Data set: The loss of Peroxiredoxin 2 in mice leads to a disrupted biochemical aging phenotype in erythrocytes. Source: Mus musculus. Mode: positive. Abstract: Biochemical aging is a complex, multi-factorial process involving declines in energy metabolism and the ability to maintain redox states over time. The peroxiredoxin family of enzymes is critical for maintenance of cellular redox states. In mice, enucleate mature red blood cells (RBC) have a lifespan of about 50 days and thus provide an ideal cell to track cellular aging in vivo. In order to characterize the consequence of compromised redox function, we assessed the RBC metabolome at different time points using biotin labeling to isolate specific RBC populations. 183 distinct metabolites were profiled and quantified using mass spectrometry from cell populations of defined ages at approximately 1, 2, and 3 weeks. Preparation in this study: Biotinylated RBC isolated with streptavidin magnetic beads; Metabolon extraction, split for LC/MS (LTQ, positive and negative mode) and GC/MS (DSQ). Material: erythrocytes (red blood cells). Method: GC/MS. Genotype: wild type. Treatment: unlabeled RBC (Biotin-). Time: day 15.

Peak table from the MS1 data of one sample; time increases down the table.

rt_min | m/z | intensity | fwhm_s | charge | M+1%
14.69 | 279.5 | 8.8e4 | 3 | - | -
14.70 | 295.1 | 8.5e4 | 1 | 1 | 25
14.71 | 343.2 | 2.7e5 | 1 | - | -
14.71 | 232.4 | 2.6e5 | 2 | - | -
14.71 | 302.3 | 2.5e5 | 2 | - | -
14.71 | 371.4 | 2.3e5 | 2 | - | -
14.71 | 357.2 | 1.8e5 | 2 | - | -
14.71 | 222.2 | 1.6e5 | 2 | - | -
14.71 | 356.3 | 1.6e5 | 2 | - | -
14.71 | 344.2 | 1.3e5 | 2 | - | -
14.71 | 415.1 | 1.1e5 | 4 | 1 | 39
14.71 | 277.4 | 1.0e5 | 2 | - | -
14.71 | 462.5 | 8.0e4 | 2 | - | -
14.71 | 316.3 | 7.7e4 | 2 | - | -
14.71 | 62.1 | 7.1e4 | 1 | - | -
14.71 | 264.5 | 6.9e4 | 2 | - | -
14.72 | 154.2 | 2.7e5 | 2 | - | -
14.72 | 86.1 | 2.7e5 | 2 | - | -
14.72 | 140.2 | 1.9e5 | 2 | - | -
14.72 | 60.2 | 1.9e5 | 2 | - | -
14.72 | 235.3 | 1.8e5 | 2 | - | -
14.72 | 180.3 | 1.8e5 | 1 | - | -
14.72 | 102.3 | 1.2e5 | 2 | - | -
14.72 | 244.0 | 1.1e5 | 2 | - | -
14.72 | 100.1 | 9.5e4 | 2 | - | -
14.72 | 266.3 | 8.0e4 | 5 | - | -
14.72 | 463.5 | 7.6e4 | 1 | - | -
14.72 | 290.5 | 6.8e4 | 1 | - | -
14.72 | 377.5 | 6.6e4 | 1 | 1 | 18
14.72 | 448.0 | 6.5e4 | 2 | - | -
14.72 | 178.2 | 2.7e5 | 2 | - | -
14.72 | 252.3 | 1.3e5 | 2 | - | -
14.72 | 53.8 | 1.2e5 | 2 | - | -
14.72 | 289.4 | 1.2e5 | 2 | - | -
14.72 | 180.0 | 1.2e5 | 2 | - | -
14.72 | 324.1 | 1.1e5 | 2 | - | -
14.72 | 298.3 | 1.1e5 | 2 | - | -
14.72 | 279.9 | 1.1e5 | 3 | - | -
14.72 | 348.4 | 9.2e4 | 2 | - | -
14.72 | 223.1 | 8.7e4 | 2 | - | -
